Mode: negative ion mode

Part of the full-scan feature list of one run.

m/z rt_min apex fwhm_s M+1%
483.246 4.73 2.1e6 7 25
795.390 4.73 1.3e6 4 52
343.140 4.73 9.4e5 4 -
327.156 4.73 9.2e5 5 -
552.304 4.73 8.5e5 6 -
557.227 4.73 8.4e5 3 -
287.056 4.74 3.2e6 4 15
179.034 4.74 2.1e6 5 -
273.041 4.74 1.9e6 4 -
361.223 4.74 9.1e5 17 -
763.472 4.75 5.0e6 4 41
660.292 4.75 2.1e6 8 40
586.291 4.75 1.8e6 4 38
1007.554 4.75 1.3e6 3 -
890.464 4.75 1.2e6 4 52
251.096 4.76 5.4e6 5 11
220.098 4.77 5.8e6 4 14
566.751 4.77 2.5e6 5 62
721.177 4.77 1.2e6 5 44
451.293 4.77 9.0e5 4 -
516.247 4.77 1.7e6 3 28
412.209 4.77 1.6e6 4 -
761.420 4.78 2.8e6 3 44
230.103 4.78 2.0e6 6 -
469.230 4.78 1.9e6 6 -
685.368 4.78 1.8e6 6 35
739.306 4.78 1.7e6 4 41
572.312 4.78 1.6e6 4 -
412.964 4.78 1.4e6 8 -
368.219 4.78 1.3e6 4 -
439.256 4.78 1.2e6 4 -
171.066 4.78 1.2e6 4 -
264.124 4.78 1.1e6 3 -
555.249 4.78 1.0e6 4 -
536.345 4.78 9.1e5 3 -
372.214 4.79 2.1e6 5 -
857.441 4.80 1.3e6 4 61
827.430 4.80 9.2e5 4 -
628.208 4.81 1.8e6 4 39
445.184 4.81 1.2e6 3 -
667.313 4.81 1.2e6 5 33
473.277 4.81 9.2e5 8 -
976.923 4.81 8.9e5 5 107
443.287 4.81 1.6e6 4 -
501.238 4.82 4.2e6 4 28
432.260 4.82 2.0e6 5 23
579.315 4.82 1.5e6 4 32
828.435 4.82 9.4e5 5 37
419.193 4.82 9.3e5 3 -
683.326 4.83 4.6e6 3 32
239.092 4.83 2.7e6 5 14
711.249 4.83 2.4e6 4 30
201.022 4.83 1.5e6 9 -
665.352 4.83 1.5e6 3 -
987.479 4.83 1.2e6 4 52
509.261 4.84 2.5e6 3 26
156.102 4.84 1.9e6 11 -
849.473 4.84 1.0e6 6 55
309.044 4.85 9.2e5 4 -
602.330 4.86 4.5e6 7 32
427.292 4.86 1.5e6 3 22
315.099 4.86 1.5e6 4 21
722.373 4.86 8.7e5 4 33
862.341 4.86 1.6e6 3 43
728.835 4.86 1.0e6 3 78
750.907 4.87 1.5e6 7 98
298.109 4.88 1.2e6 4 -
212.093 4.88 1.2e6 4 -
508.277 4.89 4.2e6 5 27
559.244 4.89 2.2e6 7 29
246.077 4.89 1.3e6 5 -
267.114 4.89 9.0e5 4 -
325.140 4.90 1.0e6 5 -
297.134 4.90 1.3e6 4 -
226.027 4.90 9.6e5 4 -
735.842 4.91 1.2e6 4 67
616.346 4.92 4.1e6 5 30
414.261 4.92 2.0e6 3 23
991.452 4.94 5.4e6 5 63
501.199 4.94 2.8e6 4 27
708.357 4.94 1.1e6 5 -
357.167 4.94 3.3e6 18 18
593.330 4.94 1.7e6 4 29
265.075 4.94 1.2e6 5 -
690.383 4.95 2.9e6 4 41
231.123 4.95 2.2e6 3 16
91.049 4.95 1.7e6 2 -
976.547 4.96 2.7e6 5 47
91.047 4.96 2.1e6 4 -
448.172 4.96 1.6e6 6 25
678.383 4.96 1.5e6 4 44
91.050 4.96 1.4e6 3 -
91.159 4.96 1.1e6 4 -
841.407 4.96 1.1e6 4 44
411.206 4.96 1.1e6 4 -
91.162 4.96 8.3e5 4 -
525.255 4.97 1.5e6 4 -
243.124 4.98 2.1e6 4 -
291.135 4.98 1.2e6 3 -
428.203 4.98 1.6e6 4 -
